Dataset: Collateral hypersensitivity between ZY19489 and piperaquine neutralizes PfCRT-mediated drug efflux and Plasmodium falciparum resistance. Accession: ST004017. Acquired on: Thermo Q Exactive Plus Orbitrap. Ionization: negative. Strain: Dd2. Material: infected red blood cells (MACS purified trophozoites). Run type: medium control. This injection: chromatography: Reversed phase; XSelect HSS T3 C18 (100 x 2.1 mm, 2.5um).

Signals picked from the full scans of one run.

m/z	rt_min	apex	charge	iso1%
373.245	20.27	1.1e5	-	-
257.176	20.27	1.1e5	-	-
477.298	20.27	1.0e5	-	-
445.285	20.27	9.7e4	-	-
459.264	20.27	8.5e4	-	-
414.206	20.27	7.4e4	-	-
654.544	20.28	4.4e5	1	36
333.232	20.28	1.8e5	-	-
419.270	20.28	1.0e5	-	-
513.391	20.28	9.8e4	-	-
495.309	20.28	8.6e4	-	-
395.329	20.28	7.7e4	-	-
453.254	20.28	7.2e4	-	-
425.259	20.29	3.7e5	1	28
451.319	20.29	3.1e5	1	27
296.224	20.29	2.9e5	-	-
509.360	20.29	2.0e5	-	-
304.169	20.29	1.9e5	-	-
567.439	20.29	1.3e5	-	-
447.288	20.29	1.2e5	-	-
375.251	20.29	7.8e4	-	-
439.355	20.30	4.1e5	1	27
328.250	20.30	3.7e5	-	-
376.250	20.30	2.4e5	-	-
565.423	20.30	2.2e5	-	-
351.206	20.30	2.1e5	-	-
365.318	20.30	1.8e5	-	-
427.274	20.30	1.8e5	-	-
315.230	20.30	1.7e5	-	-
320.308	20.30	1.5e5	-	-
411.360	20.30	1.3e5	-	-
566.480	20.30	1.2e5	-	-
491.314	20.30	1.1e5	-	-
399.243	20.30	1.0e5	-	-
358.216	20.30	1.0e5	-	-
374.247	20.30	9.6e4	-	-
391.297	20.30	9.0e4	-	-
313.079	20.30	8.8e4	-	-
432.301	20.30	8.7e4	-	-
269.213	20.30	8.4e4	-	-
345.203	20.30	8.0e4	-	-
412.227	20.30	8.0e4	-	-
337.323	20.30	7.7e4	-	-
380.329	20.30	7.6e4	-	-
562.423	20.30	7.5e4	-	-
465.370	20.30	3.1e5	1	33
344.201	20.30	1.8e5	-	-
351.302	20.30	1.2e5	-	-
356.285	20.30	8.7e4	-	-
486.392	20.30	7.6e4	-	-
372.287	20.32	3.6e5	1	18
288.218	20.32	3.1e5	-	-
295.239	20.32	2.2e5	-	-
467.313	20.32	2.1e5	-	-
335.235	20.32	1.9e5	-	-
331.217	20.32	1.2e5	-	-
439.274	20.33	4.2e5	1	28
644.961	20.33	3.1e5	-	-
405.277	20.33	2.8e5	-	-
258.198	20.33	2.6e5	-	-
308.200	20.33	2.5e5	-	-
334.216	20.33	2.0e5	-	-
432.277	20.33	1.8e5	-	-
464.322	20.33	1.8e5	-	-
431.292	20.33	1.6e5	-	-
454.355	20.33	9.7e4	-	-
391.238	20.33	9.3e4	-	-
363.243	20.33	8.7e4	-	-
402.206	20.33	7.9e4	-	-
327.218	20.33	7.8e4	-	-
431.269	20.33	7.6e4	-	-
459.289	20.33	7.4e4	-	-
421.249	20.33	7.3e4	-	-
264.197	20.34	4.9e5	1	18
365.282	20.34	4.0e5	1	22
479.386	20.34	3.5e5	1	31
407.292	20.34	3.3e5	1	23
443.269	20.34	2.6e5	1	25
616.545	20.34	1.1e5	-	-
350.307	20.34	1.1e5	-	-
408.324	20.34	1.0e5	-	-
349.222	20.34	9.1e4	-	-
274.145	20.34	7.7e4	-	-
273.227	20.34	7.6e4	-	-
537.428	20.34	7.4e4	-	-
428.277	20.34	7.4e4	-	-
361.272	20.35	6.5e5	1	21
457.365	20.35	1.5e5	-	-
436.271	20.35	1.5e5	-	-
337.227	20.35	1.4e5	-	-
358.239	20.35	1.2e5	-	-
345.282	20.35	1.1e5	-	-
301.250	20.35	8.9e4	-	-
400.271	20.35	8.6e4	-	-
480.298	20.35	6.8e4	-	-
495.381	20.36	8.3e4	-	-
444.253	20.36	8.3e4	-	-
373.250	20.36	7.3e4	-	-
310.239	20.37	5.4e5	1	18
368.201	20.37	4.3e5	1	20
263.166	20.37	2.1e5	-	-
571.167	20.37	2.0e5	-	-
387.287	20.37	1.5e5	-	-
426.323	20.37	1.0e5	-	-
413.259	20.37	8.1e4	-	-
346.216	20.37	7.9e4	-	-
268.229	20.37	7.7e4	-	-
437.259	20.37	7.3e4	-	-
265.193	20.37	7.3e4	-	-
392.277	20.37	6.9e4	-	-
383.264	20.37	6.8e4	-	-
407.329	20.37	6.7e4	-	-
465.298	20.38	4.6e5	1	29
464.303	20.38	3.9e5	1	26
294.208	20.38	3.1e5	-	-
281.224	20.38	3.1e5	-	-
338.271	20.38	2.8e5	-	-
291.161	20.38	2.1e5	-	-
361.250	20.38	1.8e5	-	-
329.282	20.38	1.5e5	-	-
294.244	20.39	2.2e5	-	-
429.253	20.39	2.0e5	-	-
323.271	20.39	7.1e4	-	-
453.298	20.40	3.1e5	1	26
377.258	20.40	2.6e5	-	-
424.344	20.40	2.3e5	1	32
429.370	20.40	2.1e5	-	-
445.321	20.40	2.0e5	-	-
285.208	20.40	1.5e5	-	-
370.345	20.40	1.3e5	-	-
406.322	20.40	1.2e5	-	-
431.305	20.40	1.1e5	-	-
374.211	20.40	1.1e5	-	-
448.308	20.40	1.0e5	-	-
313.239	20.40	9.9e4	-	-
367.213	20.40	8.5e4	-	-
275.166	20.40	8.1e4	-	-
379.255	20.40	7.6e4	-	-
315.185	20.40	7.2e4	-	-
442.293	20.40	6.8e4	-	-
332.201	20.41	4.6e5	1	21
484.376	20.41	2.0e5	-	-
460.332	20.41	1.9e5	-	-
378.266	20.41	1.4e5	-	-
458.269	20.41	1.2e5	-	-
508.413	20.41	9.1e4	-	-
306.185	20.41	8.8e4	-	-
745.504	20.41	8.1e4	-	-
386.292	20.41	7.2e4	-	-
433.321	20.42	9.8e4	-	-
482.361	20.42	7.5e4	-	-
307.203	20.42	6.8e4	-	-
455.423	20.44	4.7e5	1	27
405.253	20.44	4.5e5	-	-
429.298	20.44	4.2e5	1	22
284.268	20.44	2.8e5	-	-
434.292	20.44	1.3e5	-	-
334.287	20.44	1.2e5	-	-
336.196	20.44	9.1e4	-	-
380.293	20.44	9.1e4	-	-
429.326	20.44	8.6e4	-	-
358.280	20.44	8.4e4	-	-
286.239	20.44	8.2e4	-	-
491.290	20.44	7.5e4	-	-
403.261	20.44	7.3e4	-	-
487.319	20.44	7.3e4	-	-
376.227	20.44	6.9e4	-	-
408.276	20.45	5.0e5	1	23
413.104	20.45	4.2e5	1	20
465.370	20.45	3.8e5	1	26
412.271	20.45	3.7e5	1	26
446.292	20.45	3.2e5	1	20
388.227	20.45	2.6e5	-	-
385.344	20.45	2.2e5	1	22
277.229	20.45	1.9e5	-	-
407.250	20.45	1.5e5	-	-
556.470	20.45	1.4e5	-	-
449.081	20.45	1.1e5	-	-
386.271	20.45	1.1e5	-	-
484.449	20.45	9.4e4	-	-
352.214	20.45	9.3e4	-	-
390.224	20.45	9.1e4	-	-
356.201	20.45	8.4e4	-	-
473.125	20.45	8.2e4	-	-
361.300	20.45	7.2e4	-	-
443.329	20.45	6.8e4	-	-
473.279	20.46	1.7e5	-	-
434.256	20.46	1.5e5	-	-
497.324	20.46	7.2e4	-	-
401.303	20.47	6.8e5	1	22
390.266	20.47	2.6e5	1	25
373.264	20.47	2.2e5	-	-
414.243	20.47	2.1e5	-	-
422.248	20.47	1.6e5	1	40
471.264	20.47	1.5e5	-	-
554.455	20.47	1.0e5	-	-
268.156	20.47	9.8e4	-	-
377.295	20.47	9.7e4	-	-
453.290	20.47	9.4e4	-	-
341.282	20.47	9.3e4	-	-
257.213	20.47	9.2e4	-	-
330.265	20.47	8.3e4	-	-
550.485	20.47	8.3e4	-	-
359.271	20.47	7.7e4	-	-
493.402	20.47	7.5e4	-	-
343.297	20.47	7.5e4	-	-
355.269	20.47	7.3e4	-	-
462.287	20.47	6.9e4	-	-
266.213	20.48	6.5e5	1	17
371.256	20.48	6.3e5	-	-
302.190	20.48	6.1e5	1	19
345.232	20.48	4.5e5	1	19
347.211	20.48	3.6e5	-	-
426.243	20.48	3.6e5	1	30
424.271	20.48	3.4e5	1	23
309.255	20.48	2.5e5	-	-
537.428	20.48	2.1e5	-	-
400.227	20.48	1.6e5	-	-
375.237	20.48	1.2e5	-	-
349.208	20.48	1.1e5	-	-
481.365	20.48	1.0e5	-	-
349.227	20.48	9.9e4	-	-
492.334	20.48	9.2e4	-	-
405.290	20.48	8.2e4	-	-
398.311	20.48	7.5e4	-	-
412.227	20.48	6.9e4	-	-
376.233	20.49	2.2e5	-	-
310.198	20.49	8.9e4	-	-
388.282	20.49	7.4e4	-	-
382.280	20.49	7.1e4	-	-
375.266	20.50	5.7e5	1	24
272.224	20.51	5.8e5	1	16
461.304	20.51	3.3e5	1	23
308.200	20.51	2.8e5	-	-
403.297	20.51	2.7e5	1	29
416.277	20.51	1.8e5	-	-
417.254	20.51	1.7e5	-	-
466.293	20.51	1.1e5	-	-
437.259	20.51	9.3e4	-	-
401.266	20.51	8.4e4	-	-
399.360	20.51	7.4e4	-	-
348.196	20.51	6.8e4	-	-
417.290	20.52	1.3e5	-	-
473.397	20.52	8.5e4	-	-
469.402	20.53	2.7e5	1	29
383.329	20.53	1.4e5	-	-
505.329	20.53	1.1e5	-	-
346.224	20.53	7.1e4	-	-
529.348	20.53	7.0e4	-	-
437.339	20.53	2.3e5	1	28
474.263	20.53	1.8e5	-	-
406.261	20.53	1.3e5	-	-
277.181	20.53	1.2e5	-	-
630.561	20.53	8.6e4	-	-
372.296	20.53	7.1e4	-	-
334.240	20.54	5.2e5	1	24
398.256	20.54	2.0e5	-	-
305.176	20.54	1.5e5	-	-
360.219	20.54	1.4e5	-	-
495.454	20.54	1.1e5	-	-
449.352	20.54	1.0e5	-	-
410.303	20.54	7.8e4	-	-
416.266	20.54	7.4e4	-	-
443.386	20.55	2.6e5	1	29
407.269	20.55	2.0e5	-	-
445.321	20.55	1.8e5	-	-
416.303	20.55	1.6e5	-	-
384.232	20.55	1.2e5	-	-
401.282	20.55	8.9e4	-	-
398.275	20.55	7.8e4	-	-
329.245	20.55	6.8e4	-	-
433.249	20.56	1.3e5	-	-
466.318	20.56	7.0e4	-	-
525.428	20.57	7.4e4	-	-
333.232	20.58	4.5e5	-	-
307.159	20.58	4.3e5	-	-
262.182	20.58	4.0e5	1	18
466.366	20.58	2.7e5	1	29
335.229	20.58	1.3e5	-	-
297.255	20.58	1.1e5	-	-
257.167	20.58	9.2e4	-	-
408.259	20.58	7.5e4	-	-
377.240	20.59	2.7e5	1	24
422.292	20.59	2.6e5	1	27
300.174	20.59	7.8e4	-	-
354.266	20.61	6.0e5	1	20
465.334	20.61	4.2e5	1	27
441.290	20.61	3.0e5	1	34
339.266	20.61	2.3e5	-	-
482.313	20.61	8.7e4	-	-
457.329	20.61	8.6e4	-	-
433.285	20.61	6.9e4	-	-
465.298	20.62	5.0e5	1	26
336.255	20.62	3.1e5	1	24
441.254	20.62	2.0e5	-	-
298.239	20.62	1.9e5	-	-
458.269	20.62	1.9e5	-	-
315.255	20.62	1.2e5	-	-
443.313	20.62	1.1e5	-	-
364.262	20.62	9.9e4	-	-
415.274	20.62	9.6e4	-	-
417.298	20.62	9.6e4	-	-
508.413	20.62	8.9e4	-	-
436.319	20.62	8.8e4	-	-
360.232	20.62	7.0e4	-	-
381.313	20.62	6.8e4	-	-
269.213	20.63	5.6e5	1	18
422.340	20.63	2.8e5	1	28
414.335	20.63	9.3e4	-	-
324.255	20.63	7.9e4	-	-
335.212	20.64	4.5e5	1	16
328.287	20.64	1.6e5	-	-
494.397	20.64	1.5e5	-	-
456.253	20.64	1.3e5	-	-
554.528	20.65	2.9e5	1	36
297.154	20.65	2.6e5	-	-
405.314	20.65	1.8e5	-	-
375.279	20.65	1.7e5	-	-
507.345	20.65	8.8e4	-	-
368.201	20.65	7.7e4	-	-
380.293	20.65	6.9e4	-	-
390.267	20.66	2.0e5	-	-
379.274	20.66	1.2e5	-	-
352.214	20.66	7.3e4	-	-
464.303	20.67	3.8e5	-	-
374.235	20.67	2.2e5	-	-
333.227	20.67	1.4e5	-	-
372.276	20.67	1.2e5	-	-
295.240	20.67	7.5e4	-	-
368.245	20.68	4.5e5	1	22
423.288	20.68	2.3e5	-	-
254.177	20.68	1.8e5	-	-
441.407	20.68	1.8e5	-	-
404.222	20.68	1.5e5	-	-
467.277	20.68	1.2e5	-	-
267.216	20.68	1.0e5	-	-
492.407	20.68	1.0e5	-	-
267.197	20.68	8.8e4	-	-
410.365	20.68	8.6e4	-	-
378.230	20.69	4.1e5	1	21
429.326	20.69	3.7e5	1	33
407.293	20.69	3.2e5	1	26
254.249	20.69	2.4e5	-	-
441.371	20.69	2.0e5	1	30
469.329	20.69	1.2e5	-	-
537.392	20.69	9.8e4	-	-
415.238	20.69	7.5e4	-	-
326.198	20.69	7.4e4	-	-
393.350	20.70	5.6e5	1	26
397.308	20.70	5.2e5	1	25
373.264	20.70	2.0e5	-	-
313.182	20.70	9.7e4	-	-
316.169	20.70	8.4e4	-	-
425.339	20.71	4.3e5	1	28
475.319	20.71	2.0e5	-	-
408.240	20.71	1.3e5	-	-
559.353	20.71	7.5e4	-	-
375.261	20.71	7.0e4	-	-
433.308	20.72	5.2e5	1	27
420.277	20.72	3.5e5	1	25
469.285	20.72	2.3e5	1	30
493.329	20.72	2.1e5	1	28
372.240	20.72	9.1e4	-	-
345.240	20.72	8.0e4	-	-
401.259	20.73	3.5e5	1	15
362.271	20.73	2.4e5	-	-
366.266	20.73	1.9e5	-	-
285.227	20.73	8.1e4	-	-
365.282	20.74	6.8e5	1	25
305.176	20.74	4.3e5	1	19
484.413	20.74	2.7e5	1	30
398.292	20.74	2.1e5	1	20
446.275	20.74	1.9e5	-	-
374.248	20.74	1.3e5	-	-
437.376	20.74	9.9e4	-	-
334.203	20.74	8.8e4	-	-
445.279	20.74	8.6e4	-	-
358.240	20.74	7.0e4	-	-
460.308	20.75	4.1e5	1	19
479.314	20.75	2.3e5	1	30
455.269	20.75	1.8e5	-	-
290.177	20.75	1.2e5	-	-
399.360	20.75	9.5e4	-	-
269.224	20.75	9.1e4	-	-
460.369	20.75	8.9e4	-	-
426.287	20.75	7.7e4	-	-
477.371	20.75	6.9e4	-	-
439.275	20.76	5.6e5	1	27
436.263	20.76	2.0e5	1	42
405.290	20.76	1.1e5	-	-
367.297	20.76	1.1e5	-	-
535.376	20.76	1.0e5	-	-
369.313	20.76	1.0e5	-	-
382.276	20.76	8.5e4	-	-
416.322	20.76	8.0e4	-	-
263.166	20.76	7.4e4	-	-
389.282	20.77	1.7e5	-	-
407.251	20.77	9.6e4	-	-
299.223	20.77	7.7e4	-	-
468.345	20.77	7.4e4	-	-
